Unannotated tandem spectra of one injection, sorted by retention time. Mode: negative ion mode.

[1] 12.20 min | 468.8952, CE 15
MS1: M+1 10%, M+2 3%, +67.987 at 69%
m/z 100.9322: 25 | 112.9850: 100 | 113.9887: 13 | 176.9300: 18 | 180.9777: 10 | 193.0353: 9 | 196.8713: 19 | 216.0293: 13 | 228.9980: 13 | 240.7859: 17 | 304.9984: 13 | 318.8938: 9 | 359.9536: 9 | 411.9286: 14

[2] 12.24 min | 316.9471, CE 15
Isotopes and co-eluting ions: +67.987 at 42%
m/z 94.1054: 100 | 103.0732: 33 | 109.8738: 53 | 113.9711: 23 | 113.9910: 23 | 143.0239: 39 | 146.0046: 23 | 171.9107: 44 | 179.9863: 33 | 191.1443: 48 | 196.9750: 31 | 220.1752: 23 | 265.3310: 61 | 269.1859: 25 | 280.0884: 34 | 300.2506: 28

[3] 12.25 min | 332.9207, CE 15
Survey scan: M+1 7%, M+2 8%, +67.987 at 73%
m/z 96.9611: 55 | 97.9908: 48 | 99.9222: 75 | 112.9848: 100 | 116.9281: 40 | 122.9875: 38 | 174.1926: 48 | 175.1101: 77 | 195.0754: 90 | 206.9901: 40 | 207.1548: 38 | 261.0087: 75 | 264.1078: 35

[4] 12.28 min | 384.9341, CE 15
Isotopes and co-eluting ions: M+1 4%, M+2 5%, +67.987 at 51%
m/z 112.9858: 100 | 113.9888: 12 | 167.0334: 11 | 206.0068: 10 | 359.1118: 14

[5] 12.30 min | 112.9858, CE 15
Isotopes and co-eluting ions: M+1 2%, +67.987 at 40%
m/z 75.9201: 26 | 79.9317: 19 | 82.0277: 25 | 89.0317: 23 | 99.9276: 100

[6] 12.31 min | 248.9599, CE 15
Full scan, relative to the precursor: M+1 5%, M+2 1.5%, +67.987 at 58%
m/z 112.9851: 73 | 113.2007: 100 | 160.0827: 77 | 167.0329: 58 | 189.3842: 54

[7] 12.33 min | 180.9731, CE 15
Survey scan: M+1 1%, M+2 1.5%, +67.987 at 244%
m/z 181.0530: 100

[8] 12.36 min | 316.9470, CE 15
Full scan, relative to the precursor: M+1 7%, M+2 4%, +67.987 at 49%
m/z 109.8871: 15 | 112.9837: 38 | 113.0007: 12 | 120.0020: 20 | 135.9870: 17 | 156.0576: 50 | 156.0836: 21 | 156.1027: 72 | 156.1464: 100 | 156.2008: 54 | 156.8149: 27 | 157.0876: 12 | 157.1290: 22 | 173.0247: 17 | 196.2423: 20 | 224.8464: 16 | 226.7607: 11 | 229.0268: 14 | 284.2030: 12 | 301.9711: 13 | 303.3629: 13 | 307.3610: 21

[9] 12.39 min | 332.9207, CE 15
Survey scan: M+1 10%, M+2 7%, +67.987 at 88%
m/z 96.0576: 100 | 98.9211: 30 | 112.9853: 32 | 157.9523: 53 | 181.0489: 45 | 182.8911: 30 | 196.9567: 40 | 207.0345: 32 | 252.2416: 68 | 299.2922: 32

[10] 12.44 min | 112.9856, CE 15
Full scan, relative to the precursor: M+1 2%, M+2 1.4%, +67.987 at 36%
m/z 57.8532: 29 | 58.9249: 41 | 63.1732: 63 | 73.4037: 33 | 73.7082: 39 | 78.9432: 73 | 80.3006: 29 | 91.6338: 37 | 99.9273: 100 | 110.5408: 80

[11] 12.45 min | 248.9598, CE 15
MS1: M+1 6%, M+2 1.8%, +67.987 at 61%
m/z 86.0334: 100 | 114.8557: 54 | 114.8898: 38 | 149.0592: 46 | 165.0903: 54

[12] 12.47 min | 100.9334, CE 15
m/z 99.9248: 100 | 100.9351: 23

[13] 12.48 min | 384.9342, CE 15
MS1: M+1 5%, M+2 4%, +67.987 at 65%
m/z 112.9827: 33 | 112.9861: 100 | 113.9271: 17 | 248.9641: 17 | 365.9796: 29

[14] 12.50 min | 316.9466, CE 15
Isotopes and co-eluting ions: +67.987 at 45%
m/z 52.0577: 19 | 58.9531: 27 | 65.0466: 20 | 81.9700: 27 | 98.0079: 23 | 112.9865: 53 | 115.0568: 19 | 116.9294: 21 | 209.9752: 19 | 213.8947: 100 | 214.8184: 14 | 218.9330: 51 | 227.7361: 23 | 236.2433: 31 | 283.9572: 14 | 307.9301: 22 | 313.3422: 22

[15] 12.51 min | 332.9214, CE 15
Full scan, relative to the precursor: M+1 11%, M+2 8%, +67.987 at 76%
m/z 112.9868: 53 | 112.9964: 35 | 116.9256: 37 | 119.1380: 81 | 198.9552: 67 | 205.1322: 33 | 265.1491: 35 | 266.1419: 100 | 291.1216: 56

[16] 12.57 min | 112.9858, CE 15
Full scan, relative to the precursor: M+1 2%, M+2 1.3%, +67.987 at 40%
m/z 50.5910: 25 | 56.7912: 100 | 58.6725: 72 | 63.8445: 73 | 63.9974: 36 | 71.4565: 46 | 81.1443: 44 | 85.4680: 33 | 91.2901: 30 | 92.6798: 33 | 93.2193: 36 | 94.3311: 39 | 104.9014: 36 | 106.5122: 39 | 109.6813: 30 | 110.9948: 59

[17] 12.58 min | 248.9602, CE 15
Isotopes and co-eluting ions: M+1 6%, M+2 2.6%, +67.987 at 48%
m/z 164.0285: 38 | 191.9485: 100 | 220.9517: 74

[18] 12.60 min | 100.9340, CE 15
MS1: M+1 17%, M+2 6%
m/z 83.9312: 100 | 99.0720: 61 | 100.9338: 85

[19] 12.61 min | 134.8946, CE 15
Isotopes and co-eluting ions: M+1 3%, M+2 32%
m/z 89.1008: 45 | 134.8927: 100

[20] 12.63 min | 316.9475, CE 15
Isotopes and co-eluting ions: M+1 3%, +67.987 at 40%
m/z 64.9833: 45 | 100.9316: 51 | 112.9845: 82 | 116.9316: 33 | 118.9955: 43 | 147.0083: 43 | 167.0359: 43 | 187.0882: 63 | 188.1627: 29 | 189.0550: 55 | 216.1843: 31 | 227.7526: 33 | 247.0703: 37 | 255.7210: 100 | 259.0792: 98 | 279.8625: 43 | 288.9883: 35 | 292.7631: 43 | 298.8738: 69 | 306.1259: 35 | 308.0476: 37 | 311.2498: 69

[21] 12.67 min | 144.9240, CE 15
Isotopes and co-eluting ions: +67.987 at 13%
m/z 135.6938: 100

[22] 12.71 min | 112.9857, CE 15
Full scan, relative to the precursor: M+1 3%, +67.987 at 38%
m/z 52.9994: 39 | 60.9276: 28 | 76.8856: 32 | 100.1348: 26 | 106.0703: 100

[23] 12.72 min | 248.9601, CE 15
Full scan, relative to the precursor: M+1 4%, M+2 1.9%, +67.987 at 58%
m/z 112.9844: 83 | 181.0455: 71 | 206.8970: 100 | 234.1123: 71

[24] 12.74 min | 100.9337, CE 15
m/z 65.8141: 100 | 100.9343: 55

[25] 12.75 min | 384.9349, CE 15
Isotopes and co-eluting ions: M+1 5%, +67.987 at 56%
m/z 104.9528: 29 | 112.9865: 100 | 120.9064: 14 | 194.9420: 15 | 225.9037: 13 | 227.9353: 16 | 236.8944: 23 | 246.1105: 15 | 251.0115: 13 | 294.0733: 16 | 300.7241: 15 | 341.9418: 21 | 366.1714: 14

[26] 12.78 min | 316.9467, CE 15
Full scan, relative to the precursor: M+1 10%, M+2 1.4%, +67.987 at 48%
m/z 84.9888: 31 | 112.9848: 100 | 114.9894: 47 | 154.0200: 73 | 188.0600: 25 | 197.9908: 24 | 209.1546: 41 | 227.0523: 46 | 237.0599: 46 | 273.7957: 32 | 279.0862: 29

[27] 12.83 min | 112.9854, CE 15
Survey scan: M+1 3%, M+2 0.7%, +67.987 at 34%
m/z 72.9426: 100 | 73.7888: 55 | 74.3285: 29 | 84.6052: 29 | 87.3829: 53 | 92.9532: 31 | 95.2070: 40 | 97.5884: 45 | 98.8287: 29 | 99.9260: 71 | 100.2068: 27 | 106.5062: 30

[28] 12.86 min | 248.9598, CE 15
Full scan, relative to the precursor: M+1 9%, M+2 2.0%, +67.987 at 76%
m/z 119.0506: 88 | 150.0019: 50 | 160.0106: 56 | 163.0410: 47 | 208.8066: 100 | 232.9316: 50 | 234.1110: 69 | 238.9236: 62

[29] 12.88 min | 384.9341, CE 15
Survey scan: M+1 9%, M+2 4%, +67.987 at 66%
m/z 112.9853: 33 | 180.9734: 29 | 278.1090: 100 | 284.1658: 52 | 298.2101: 35 | 302.0430: 40 | 310.1743: 65 | 321.2168: 37

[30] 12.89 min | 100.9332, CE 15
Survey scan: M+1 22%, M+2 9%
m/z 83.9325: 100

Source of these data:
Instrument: Waters SYNAPT G2-S
